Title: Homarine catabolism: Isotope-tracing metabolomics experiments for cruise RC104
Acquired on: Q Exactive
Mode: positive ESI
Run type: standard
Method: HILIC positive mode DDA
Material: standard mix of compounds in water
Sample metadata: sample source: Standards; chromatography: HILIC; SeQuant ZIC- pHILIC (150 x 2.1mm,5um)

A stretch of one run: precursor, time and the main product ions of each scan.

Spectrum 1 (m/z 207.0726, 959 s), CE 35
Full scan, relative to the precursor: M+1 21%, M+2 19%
strong (>30%): 143.0303 100.0248 161.0405
medium (5-30%): 118.0351 166.0461 120.0142 82.0143 73.0552 72.9990 108.8977

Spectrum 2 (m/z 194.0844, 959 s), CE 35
strong (>30%): 194.0847 72.0815 135.0442
medium (5-30%): 123.0112 58.0660 171.0617
weak (<5%): 71.0737 147.0806 102.0403 149.0599

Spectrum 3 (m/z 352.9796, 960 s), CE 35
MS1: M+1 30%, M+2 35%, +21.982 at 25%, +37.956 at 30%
strong (>30%): 214.1893 216.0051 192.9893 211.0000 234.0156 214.1760 239.0212
medium (5-30%): 326.8851 215.9727 233.8506

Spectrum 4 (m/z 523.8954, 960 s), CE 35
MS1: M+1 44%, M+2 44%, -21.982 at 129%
strong (>30%): 272.9621 152.0569 227.0169 327.3661 328.8104 89.0332 275.0350 195.1801
medium (5-30%): 203.9244 397.0139

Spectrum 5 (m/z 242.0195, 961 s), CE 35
strong (>30%): 195.9878 213.9983 214.2197 237.0148 219.0035 218.9664
medium (5-30%): 194.9873 212.9976 151.9772 242.0199

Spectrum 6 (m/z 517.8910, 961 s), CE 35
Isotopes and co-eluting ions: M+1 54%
strong (>30%): 501.1912 380.9307 205.0145 73.0750 72.9401 90.0129

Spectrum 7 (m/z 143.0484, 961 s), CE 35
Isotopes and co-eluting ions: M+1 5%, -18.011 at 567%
strong (>30%): 120.0238 120.0327 60.9584 118.0353 100.1126 137.9977 136.0453 102.0224 72.0815 119.9882

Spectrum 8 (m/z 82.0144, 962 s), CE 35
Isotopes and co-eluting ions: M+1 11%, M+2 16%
strong (>30%): 71.0298
medium (5-30%): 80.0350 82.0144 77.0090
weak (<5%): 56.9655 58.9987 78.0319 62.0444 57.0053

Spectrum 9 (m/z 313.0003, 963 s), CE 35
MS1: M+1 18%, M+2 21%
strong (>30%): 176.0254 158.0150 91.0547 134.9990 153.0094 199.0413 220.2519
medium (5-30%): 149.0235 181.0308 307.9378

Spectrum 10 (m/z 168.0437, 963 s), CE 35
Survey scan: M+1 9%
strong (>30%): 145.0278 102.0223 120.0327 163.0382 122.0120
medium (5-30%): 140.0223 168.0437 84.0119 125.0382 143.0486

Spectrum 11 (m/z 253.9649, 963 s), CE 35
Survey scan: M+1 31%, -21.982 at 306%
strong (>30%): 230.9485 212.9382 248.9467
medium (5-30%): 253.9648
weak (<5%): 122.0705 228.9416 239.7756 62.0619 50.0587 210.1138

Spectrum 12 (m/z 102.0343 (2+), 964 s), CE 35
strong (>30%): 60.9585 79.0185 56.9656 88.0237 74.0971
medium (5-30%): 97.0081 67.5106 76.5158 74.0607 58.0659

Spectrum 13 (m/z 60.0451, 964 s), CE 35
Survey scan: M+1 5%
strong (>30%): 60.0452 60.0645
medium (5-30%): 60.0582

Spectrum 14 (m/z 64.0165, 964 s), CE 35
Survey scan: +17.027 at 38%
strong (>30%): 53.8042 52.5114

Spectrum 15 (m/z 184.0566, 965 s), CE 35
strong (>30%): 156.0078 137.9973 179.0238 161.0407 155.0069 117.0511 135.0616 161.0134
medium (5-30%): 118.0351 136.9962

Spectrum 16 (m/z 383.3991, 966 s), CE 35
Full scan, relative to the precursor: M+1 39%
strong (>30%): 266.9573 290.9243 267.9577 248.9473 308.9350 225.8178
medium (5-30%): 63.0552 58.0479 141.0833 379.9021

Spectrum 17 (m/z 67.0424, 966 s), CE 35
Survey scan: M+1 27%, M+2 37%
strong (>30%): 67.0423 57.6685 60.9396 60.0008 55.7024

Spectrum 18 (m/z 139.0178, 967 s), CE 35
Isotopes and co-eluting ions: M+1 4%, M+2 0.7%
strong (>30%): 56.9656
medium (5-30%): 116.0023 97.9917 80.9558 87.1040 72.9166

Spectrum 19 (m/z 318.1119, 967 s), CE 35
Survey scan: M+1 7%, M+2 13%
strong (>30%): 313.1065 290.0905 295.0959 248.0437
medium (5-30%): 254.0331 318.1122 272.0799 288.0746 270.0645 272.0440

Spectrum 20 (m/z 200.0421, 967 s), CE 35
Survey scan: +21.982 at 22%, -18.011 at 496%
strong (>30%): 177.0263 154.0104 135.9997 159.0158 194.9869 150.9764
medium (5-30%): 152.9741 134.9991 182.0321 134.0126

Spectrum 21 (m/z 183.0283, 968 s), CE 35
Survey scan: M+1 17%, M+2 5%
strong (>30%): 155.0068 136.9964 178.0228 160.0123
medium (5-30%): 154.0101
weak (<5%): 183.0283 118.9861 135.9998 153.0095 110.0716

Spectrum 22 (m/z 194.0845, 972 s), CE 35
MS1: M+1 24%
strong (>30%): 194.0846 72.0815 135.0441
medium (5-30%): 123.0112 58.0659 71.0736 147.0804 171.0613
weak (<5%): 148.0453 149.0599

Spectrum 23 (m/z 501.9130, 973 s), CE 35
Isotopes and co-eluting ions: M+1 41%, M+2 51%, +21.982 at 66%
strong (>30%): 250.9802 220.9181 220.9056 273.9958
medium (5-30%): 67.0925 130.0338 474.8832 97.9071 405.6734 162.0471

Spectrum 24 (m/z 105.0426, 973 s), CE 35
strong (>30%): 95.0495 105.0451 80.0051 98.8786 63.0745

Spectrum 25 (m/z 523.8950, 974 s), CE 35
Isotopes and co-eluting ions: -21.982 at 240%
strong (>30%): 152.0564 272.9616
medium (5-30%): 73.0429 273.2217 298.9393 100.8557 416.2511 114.9090 127.9076 285.1252

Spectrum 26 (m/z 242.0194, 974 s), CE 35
strong (>30%): 213.9985 195.9878 219.0037 237.0143 218.9668
medium (5-30%): 212.9973 194.9873 151.9772 236.0136 242.0190

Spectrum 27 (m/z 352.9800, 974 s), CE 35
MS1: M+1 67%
strong (>30%): 192.9892 211.0001 216.0051 234.0164 239.0217
medium (5-30%): 227.0170 192.9804 281.9339

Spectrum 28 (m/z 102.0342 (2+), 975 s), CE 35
strong (>30%): 60.9584 79.0185 56.9656 88.0237
medium (5-30%): 74.0971 67.5106 97.0082 76.5157 74.0606 90.5263

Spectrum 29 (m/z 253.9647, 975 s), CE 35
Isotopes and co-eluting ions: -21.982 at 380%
strong (>30%): 212.9383 230.9487 248.9471
medium (5-30%): 253.9649 226.9965
weak (<5%): 182.1306 57.0705 202.8074 166.1413

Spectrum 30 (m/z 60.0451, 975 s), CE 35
strong (>30%): 60.0452 60.0645
medium (5-30%): 60.0582

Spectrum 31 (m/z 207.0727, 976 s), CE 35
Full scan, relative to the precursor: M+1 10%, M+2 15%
strong (>30%): 143.0302 100.0247
medium (5-30%): 161.0407 118.0350 120.0144 166.0462 198.9710 134.0142

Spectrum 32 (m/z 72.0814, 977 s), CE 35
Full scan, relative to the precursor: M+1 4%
strong (>30%): 72.0815
medium (5-30%): 55.0550
weak (<5%): 57.0581

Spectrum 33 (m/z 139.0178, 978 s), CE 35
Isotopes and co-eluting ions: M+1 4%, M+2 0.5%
strong (>30%): 56.9656
medium (5-30%): 97.9915 116.0020 134.0127 110.0070 80.9131 86.8759

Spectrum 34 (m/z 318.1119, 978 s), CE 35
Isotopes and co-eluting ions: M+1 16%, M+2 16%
strong (>30%): 313.1064 290.0905 295.0959 248.0437
medium (5-30%): 254.0331 270.0646 272.0800 318.1121 230.0331 288.0746

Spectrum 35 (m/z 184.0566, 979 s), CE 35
strong (>30%): 156.0077 137.9973 179.0238 161.0406 117.0511 155.0069 135.0615 161.0132
medium (5-30%): 118.0352 136.9963

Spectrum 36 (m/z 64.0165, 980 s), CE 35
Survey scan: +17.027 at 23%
strong (>30%): 55.1346 52.8832

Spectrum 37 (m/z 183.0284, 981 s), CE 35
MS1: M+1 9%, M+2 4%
strong (>30%): 155.0068 136.9963 178.0228 160.0123
medium (5-30%): 154.0101
weak (<5%): 183.0283 135.9997 118.9860 153.0095 110.0716

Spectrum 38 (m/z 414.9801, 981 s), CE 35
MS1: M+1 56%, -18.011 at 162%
strong (>30%): 119.0857 251.9804 391.9288
medium (5-30%): 274.9966 192.9535 227.0090 52.9663 200.7943 146.0664 66.9986

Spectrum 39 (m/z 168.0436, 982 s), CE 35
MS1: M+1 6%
strong (>30%): 145.0278 102.0223 120.0327 163.0383 122.0119
medium (5-30%): 168.0438 140.0223 84.0119 125.0380 163.0203

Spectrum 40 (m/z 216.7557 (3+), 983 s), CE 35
strong (>30%): 161.0264 143.9997 142.9965 193.9906 155.0704 160.0232 96.0530 173.0809 95.0497 212.0015

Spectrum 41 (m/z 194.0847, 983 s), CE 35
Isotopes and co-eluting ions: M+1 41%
strong (>30%): 194.0847 72.0815 135.0441
medium (5-30%): 123.0112 58.0659 171.0614 71.0736
weak (<5%): 147.0803 149.0597 166.0560

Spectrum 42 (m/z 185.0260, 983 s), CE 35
strong (>30%): 157.0046 138.9939 180.0203 162.0101
medium (5-30%): 155.0069 137.9974 118.0519 136.9965 180.0533 156.0078

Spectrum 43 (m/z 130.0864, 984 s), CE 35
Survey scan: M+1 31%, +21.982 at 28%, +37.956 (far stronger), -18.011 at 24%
strong (>30%): 130.0865 84.0813 112.0761 74.0971 56.0503 57.0706 86.0972 84.9329 90.0327 71.9050

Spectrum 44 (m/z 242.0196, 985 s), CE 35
strong (>30%): 195.9878 213.9983 219.0039 237.0146 218.9661
medium (5-30%): 194.9867 212.9975 151.9773 133.9667 242.0195

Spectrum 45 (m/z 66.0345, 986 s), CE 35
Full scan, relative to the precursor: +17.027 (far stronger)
strong (>30%): 66.0346
weak (<5%): 59.4503 54.2489 55.3169 54.2539

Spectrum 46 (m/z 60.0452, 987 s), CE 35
strong (>30%): 60.0452 60.0645
medium (5-30%): 60.0582

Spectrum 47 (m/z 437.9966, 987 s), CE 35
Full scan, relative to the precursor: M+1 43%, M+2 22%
strong (>30%): 274.9598
medium (5-30%): 368.1423 73.0510 381.4616 69.9955 303.9506 365.4240 159.9788 70.0374 103.8943

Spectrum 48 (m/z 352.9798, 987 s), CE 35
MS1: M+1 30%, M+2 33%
strong (>30%): 192.9896 210.9998 216.0051 234.0163
medium (5-30%): 239.0215 166.1685 251.7318 326.8863 327.2809 183.9664

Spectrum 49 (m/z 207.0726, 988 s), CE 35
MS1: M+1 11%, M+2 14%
strong (>30%): 143.0302 161.0407
medium (5-30%): 100.0248 118.0350 166.0462 120.0142 198.9712 142.1838 56.9953 51.8986

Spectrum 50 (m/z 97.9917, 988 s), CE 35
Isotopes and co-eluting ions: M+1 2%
strong (>30%): 56.9656
weak (<5%): 74.9759

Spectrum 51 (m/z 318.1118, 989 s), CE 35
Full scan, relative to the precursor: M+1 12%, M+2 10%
strong (>30%): 313.1064 290.0906 295.0959 248.0438
medium (5-30%): 254.0330 270.0645 288.0748 318.1120 230.0332 272.0800

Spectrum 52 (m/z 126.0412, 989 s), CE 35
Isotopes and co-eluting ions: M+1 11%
strong (>30%): 102.0223 103.0257 120.0327 101.0254 121.0150 121.0360 119.0356
medium (5-30%): 103.0194 121.0300 83.0150

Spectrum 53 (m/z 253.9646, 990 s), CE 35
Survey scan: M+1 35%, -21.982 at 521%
strong (>30%): 212.9382 230.9487 248.9469
medium (5-30%): 253.9646
weak (<5%): 226.9726 182.8382 109.8514 149.8541 192.7909

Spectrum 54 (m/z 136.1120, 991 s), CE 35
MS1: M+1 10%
strong (>30%): 136.1121
weak (<5%): 121.0889

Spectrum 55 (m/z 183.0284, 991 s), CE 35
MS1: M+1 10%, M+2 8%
strong (>30%): 155.0068 136.9964 178.0228 160.0122
weak (<5%): 154.0101 118.9861 110.0717 135.9998 183.0283 153.0095

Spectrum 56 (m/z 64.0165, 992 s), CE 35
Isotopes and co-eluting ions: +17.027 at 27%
strong (>30%): 54.2511

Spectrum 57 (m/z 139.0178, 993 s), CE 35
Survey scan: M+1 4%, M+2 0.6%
strong (>30%): 56.9656
medium (5-30%): 97.9918 116.0021 134.0126 67.0822 72.9447 61.9712 134.8234

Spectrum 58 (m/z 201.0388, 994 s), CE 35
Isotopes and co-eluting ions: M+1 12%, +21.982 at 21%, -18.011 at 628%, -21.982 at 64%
strong (>30%): 178.0232 160.0123 155.0071 154.9693 136.9964 136.9589
medium (5-30%): 154.9983 178.0141 201.0391 178.0044

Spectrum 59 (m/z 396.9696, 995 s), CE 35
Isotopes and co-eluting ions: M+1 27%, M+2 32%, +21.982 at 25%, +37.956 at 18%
strong (>30%): 215.2209 216.0053 192.9894
medium (5-30%): 210.9999 234.0160 326.8853 239.0220 370.8967 74.8891 172.1351

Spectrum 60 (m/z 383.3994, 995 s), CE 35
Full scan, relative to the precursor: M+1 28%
strong (>30%): 266.9570 248.9467 282.9350 308.9351 193.1339 290.9230
medium (5-30%): 227.0258 249.1925 310.8637

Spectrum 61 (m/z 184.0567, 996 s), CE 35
strong (>30%): 156.0078 137.9973 161.0407 179.0238 155.0069 117.0511 136.9963 135.0615 161.0135
medium (5-30%): 118.0351

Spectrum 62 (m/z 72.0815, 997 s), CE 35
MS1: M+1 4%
strong (>30%): 72.0815
medium (5-30%): 55.0550
weak (<5%): 57.0581 56.0503

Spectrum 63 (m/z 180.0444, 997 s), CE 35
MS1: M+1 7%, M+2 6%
strong (>30%): 134.0125 116.0022 56.9656 97.9918
medium (5-30%): 152.0230 134.9988 153.0094 157.0285 174.9915 176.0254

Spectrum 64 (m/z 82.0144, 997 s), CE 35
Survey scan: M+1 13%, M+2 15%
strong (>30%): 71.0298
medium (5-30%): 80.0350 77.0090 82.0145 56.9656
weak (<5%): 62.0246 58.9986

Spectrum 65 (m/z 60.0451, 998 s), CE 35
strong (>30%): 60.0452 60.0645
medium (5-30%): 60.0582 60.0815

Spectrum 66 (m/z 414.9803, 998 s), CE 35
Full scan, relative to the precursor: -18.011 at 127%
strong (>30%): 119.0857 251.9801 210.9651 163.8810 213.1429 254.9744 76.0130
medium (5-30%): 192.9893 66.9221

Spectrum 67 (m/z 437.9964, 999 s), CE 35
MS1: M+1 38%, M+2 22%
strong (>30%): 274.9592 219.0450
medium (5-30%): 216.0055 234.0163 297.9742 300.9380 344.8847 121.1533 381.0942 112.9756

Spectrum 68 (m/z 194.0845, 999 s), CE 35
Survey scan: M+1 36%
strong (>30%): 194.0848 72.0815 135.0442
medium (5-30%): 123.0113 58.0659 171.0615 71.0737
weak (<5%): 141.0216 148.0452 147.0805

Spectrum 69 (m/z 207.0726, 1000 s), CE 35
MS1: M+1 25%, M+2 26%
strong (>30%): 143.0302 161.0407
medium (5-30%): 100.0248 166.0463 118.0349 120.0144 77.8813 66.9169 67.9030 87.9698

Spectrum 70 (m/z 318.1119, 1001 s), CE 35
strong (>30%): 313.1064 295.0957 290.0905 248.0436
medium (5-30%): 254.0330 288.0748 272.0798 270.0645 318.1123 272.0438

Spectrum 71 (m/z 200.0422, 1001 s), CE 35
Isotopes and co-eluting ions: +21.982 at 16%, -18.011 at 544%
strong (>30%): 177.0262 135.9998 154.0102 159.0157 194.9868
medium (5-30%): 150.9767 153.0092 134.9989 132.9659 135.9915

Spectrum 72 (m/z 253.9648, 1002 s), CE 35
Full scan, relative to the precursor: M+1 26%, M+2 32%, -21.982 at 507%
strong (>30%): 212.9382 230.9487 248.9465
medium (5-30%): 253.9656
weak (<5%): 226.9830 211.1404 66.9886

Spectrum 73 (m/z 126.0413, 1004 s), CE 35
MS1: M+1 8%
strong (>30%): 102.0223 103.0257 121.0152 101.0254 121.0361 120.0327 119.0359
medium (5-30%): 120.0143 103.0194 121.0301

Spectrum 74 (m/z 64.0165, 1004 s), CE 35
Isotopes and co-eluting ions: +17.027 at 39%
strong (>30%): 64.0189 62.1221 54.0203 50.2183

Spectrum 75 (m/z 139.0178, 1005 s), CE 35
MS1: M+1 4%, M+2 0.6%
strong (>30%): 56.9656
medium (5-30%): 97.9918 116.0022 134.0125 121.9708 52.0307 59.9823

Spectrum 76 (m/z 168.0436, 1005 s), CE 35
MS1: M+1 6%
strong (>30%): 145.0277 102.0223 120.0327 163.0383 122.0119
medium (5-30%): 140.0223 168.0436 84.0118 125.0381 143.0486

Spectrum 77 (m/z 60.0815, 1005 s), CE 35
strong (>30%): 60.0815
weak (<5%): 53.0030

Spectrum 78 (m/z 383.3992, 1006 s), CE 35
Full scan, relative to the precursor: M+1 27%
strong (>30%): 266.9569 290.9248 248.9476 308.9351 289.9265 249.9473
medium (5-30%): 295.7740 117.9166 267.9579 97.9663

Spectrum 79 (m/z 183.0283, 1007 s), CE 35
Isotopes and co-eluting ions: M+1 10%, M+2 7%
strong (>30%): 155.0068 136.9964 178.0228 160.0123
medium (5-30%): 154.0102
weak (<5%): 110.0716 183.0283 118.9861 135.9997 153.0096

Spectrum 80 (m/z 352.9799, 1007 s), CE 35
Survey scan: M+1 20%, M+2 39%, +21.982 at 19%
strong (>30%): 192.9896 216.0056 211.0000 234.0157 239.0211
medium (5-30%): 326.8862 335.8727 226.9856 177.0262 60.0816

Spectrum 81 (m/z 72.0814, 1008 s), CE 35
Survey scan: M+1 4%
strong (>30%): 72.0815
medium (5-30%): 55.0550
weak (<5%): 57.0581

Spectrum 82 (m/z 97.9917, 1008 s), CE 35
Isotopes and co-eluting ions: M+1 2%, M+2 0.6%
strong (>30%): 56.9656

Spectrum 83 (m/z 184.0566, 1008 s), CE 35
strong (>30%): 156.0079 137.9973 161.0408 179.0239 155.0068 117.0512 161.0135 135.0616 136.9964 118.0352

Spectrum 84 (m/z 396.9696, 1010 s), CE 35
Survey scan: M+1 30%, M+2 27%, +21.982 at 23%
strong (>30%): 210.9999 216.0053 234.0158 192.9894 239.0208 227.0078 326.8861
medium (5-30%): 203.0629 126.0863 379.2960

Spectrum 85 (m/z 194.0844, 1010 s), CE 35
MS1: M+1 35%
strong (>30%): 194.0845 72.0814 135.0441
medium (5-30%): 123.0113 58.0659 171.0612 71.0736
weak (<5%): 141.0214 147.0804 189.0718

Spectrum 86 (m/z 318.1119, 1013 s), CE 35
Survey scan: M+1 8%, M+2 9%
strong (>30%): 313.1063 290.0903 295.0957 248.0436
medium (5-30%): 254.0332 270.0642 272.0798 318.1121 230.0329 272.0439

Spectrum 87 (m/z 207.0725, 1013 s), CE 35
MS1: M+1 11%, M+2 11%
strong (>30%): 143.0302 100.0248
medium (5-30%): 161.0405 118.0352 166.0462 120.0145 198.9715 166.9899 90.9893 65.0901

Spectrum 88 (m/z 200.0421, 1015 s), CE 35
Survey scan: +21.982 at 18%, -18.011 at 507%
strong (>30%): 177.0263 154.0101 135.9998 159.0156 194.9867
medium (5-30%): 150.9765 152.9740 153.0098 132.9660 168.9869

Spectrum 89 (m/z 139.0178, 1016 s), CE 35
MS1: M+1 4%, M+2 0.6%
strong (>30%): 56.9655
medium (5-30%): 116.0022 97.9918 134.0126 64.9135 63.0431 64.8930

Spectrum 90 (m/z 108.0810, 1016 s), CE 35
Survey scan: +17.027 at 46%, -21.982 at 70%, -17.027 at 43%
strong (>30%): 108.0811
weak (<5%): 75.9539 102.1308 83.0401 77.9329

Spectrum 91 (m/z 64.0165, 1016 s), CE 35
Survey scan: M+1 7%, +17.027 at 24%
strong (>30%): 50.2129 51.1752

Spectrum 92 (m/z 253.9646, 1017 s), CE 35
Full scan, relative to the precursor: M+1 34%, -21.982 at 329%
strong (>30%): 212.9384 230.9486 248.9467
medium (5-30%): 253.9648 218.9553
weak (<5%): 115.0493 189.9088 117.9371 226.9724 54.0355

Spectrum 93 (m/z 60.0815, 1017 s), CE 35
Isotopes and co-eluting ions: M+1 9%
strong (>30%): 60.0816
weak (<5%): 53.0030 53.9982

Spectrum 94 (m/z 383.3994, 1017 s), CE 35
strong (>30%): 266.9577 290.9247 248.9475 267.9589 289.9266 308.9358
medium (5-30%): 289.9751 165.1720 75.9205 75.9310

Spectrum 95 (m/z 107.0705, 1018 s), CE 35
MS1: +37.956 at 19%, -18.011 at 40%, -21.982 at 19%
strong (>30%): 91.0547 76.9628

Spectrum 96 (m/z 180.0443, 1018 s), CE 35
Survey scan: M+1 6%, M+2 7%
strong (>30%): 134.9989 153.0094 176.0255 158.0149
medium (5-30%): 116.9886
weak (<5%): 155.0140 98.9784 140.0044

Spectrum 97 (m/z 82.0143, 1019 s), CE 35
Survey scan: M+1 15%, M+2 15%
strong (>30%): 71.0298
medium (5-30%): 80.0350 77.0090 82.0145
weak (<5%): 62.0245 56.9655 66.9456 75.9609 64.9973

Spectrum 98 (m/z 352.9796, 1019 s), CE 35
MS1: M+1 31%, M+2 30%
strong (>30%): 192.9895 216.0054 211.0004 234.0159 239.0213
medium (5-30%): 60.0816 226.9793 181.0121 216.0160 66.0184

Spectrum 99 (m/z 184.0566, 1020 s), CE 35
strong (>30%): 156.0078 137.9973 161.0408 179.0237 117.0512 155.0068 161.0133 135.0616 136.9964
medium (5-30%): 136.0456

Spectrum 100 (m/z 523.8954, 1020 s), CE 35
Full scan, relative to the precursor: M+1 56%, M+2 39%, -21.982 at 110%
strong (>30%): 216.1960 272.9616 216.2088
medium (5-30%): 301.9757 152.0565 445.0617 356.6669 76.0470 75.9772 384.4543

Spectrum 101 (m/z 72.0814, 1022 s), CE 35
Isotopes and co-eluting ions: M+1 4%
strong (>30%): 72.0815
medium (5-30%): 55.0550
weak (<5%): 57.0581

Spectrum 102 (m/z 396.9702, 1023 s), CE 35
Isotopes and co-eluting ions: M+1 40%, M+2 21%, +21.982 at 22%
strong (>30%): 192.9891 216.0052 210.9995 234.0157 370.8973
medium (5-30%): 326.8857 239.0220 226.9877 301.2923 93.0692

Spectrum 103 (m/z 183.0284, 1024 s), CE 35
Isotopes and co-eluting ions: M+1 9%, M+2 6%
strong (>30%): 155.0068 136.9964 178.0228 160.0123
medium (5-30%): 118.9861 154.0101
weak (<5%): 183.0284 110.0716 135.9999 153.0096

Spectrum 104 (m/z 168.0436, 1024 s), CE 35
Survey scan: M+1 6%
strong (>30%): 145.0277 102.0223 120.0327 163.0382 122.0119
medium (5-30%): 140.0223 168.0435 84.0119 125.0380 143.0485

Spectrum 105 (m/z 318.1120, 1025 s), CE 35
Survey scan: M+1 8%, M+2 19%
strong (>30%): 313.1064 295.0959 290.0904 248.0437
medium (5-30%): 254.0332 270.0644 272.0798 288.0748 216.1123 230.0330

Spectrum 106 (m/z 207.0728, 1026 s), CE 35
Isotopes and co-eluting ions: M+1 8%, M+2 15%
strong (>30%): 143.0301 161.0406
medium (5-30%): 100.0248 118.0352 166.0462 198.9711 120.0144 158.9920

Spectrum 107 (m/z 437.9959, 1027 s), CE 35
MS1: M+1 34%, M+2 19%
strong (>30%): 274.9594 301.9958
medium (5-30%): 239.1502 76.9045 67.0078 419.2366 409.7866 144.8758 72.9450 83.0048

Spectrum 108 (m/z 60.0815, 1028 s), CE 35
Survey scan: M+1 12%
strong (>30%): 60.0815
weak (<5%): 53.0030 53.9982

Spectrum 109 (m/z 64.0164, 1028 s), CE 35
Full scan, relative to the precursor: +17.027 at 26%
strong (>30%): 52.8411

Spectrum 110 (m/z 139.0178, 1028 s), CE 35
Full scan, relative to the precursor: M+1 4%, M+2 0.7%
strong (>30%): 56.9655
medium (5-30%): 116.0021 97.9920 134.0124 88.1102 83.0866 52.0695

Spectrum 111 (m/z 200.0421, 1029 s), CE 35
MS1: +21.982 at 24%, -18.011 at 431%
strong (>30%): 177.0264 154.0102 135.9998 159.0156 194.9868
medium (5-30%): 153.0095 150.9764 132.9661 134.9636 152.9740

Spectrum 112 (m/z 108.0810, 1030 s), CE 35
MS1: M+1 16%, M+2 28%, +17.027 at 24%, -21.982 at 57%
strong (>30%): 108.0812
weak (<5%): 69.6249 79.1105 89.1886 53.5693 61.8825

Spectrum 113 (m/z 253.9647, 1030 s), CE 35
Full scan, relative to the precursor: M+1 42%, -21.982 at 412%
strong (>30%): 212.9384 230.9488 248.9469 214.9084
medium (5-30%): 253.9648
weak (<5%): 236.2366 244.2632 207.8232 54.0353 72.9014

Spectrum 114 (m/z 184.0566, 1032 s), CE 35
strong (>30%): 156.0077 137.9973 161.0406 179.0237 155.0068 117.0511 161.0133 135.0615
medium (5-30%): 136.9964 136.0454

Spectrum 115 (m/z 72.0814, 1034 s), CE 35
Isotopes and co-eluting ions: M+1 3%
strong (>30%): 72.0815
medium (5-30%): 55.0550
weak (<5%): 57.0581

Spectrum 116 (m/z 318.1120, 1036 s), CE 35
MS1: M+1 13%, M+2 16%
strong (>30%): 313.1063 295.0957 290.0904 248.0436
medium (5-30%): 254.0331 272.0796 270.0641 318.1118 288.0749 230.0333

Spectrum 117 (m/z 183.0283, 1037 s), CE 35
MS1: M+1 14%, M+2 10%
strong (>30%): 155.0068 136.9964 178.0228 160.0123
medium (5-30%): 110.0715
weak (<5%): 154.0102 183.0283 118.9860 134.9990 135.9996

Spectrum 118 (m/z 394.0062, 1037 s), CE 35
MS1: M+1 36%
strong (>30%): 274.9602 192.9903 226.9909
medium (5-30%): 174.0056 321.8566 374.1327 327.3398 70.0791 285.2752 54.0073
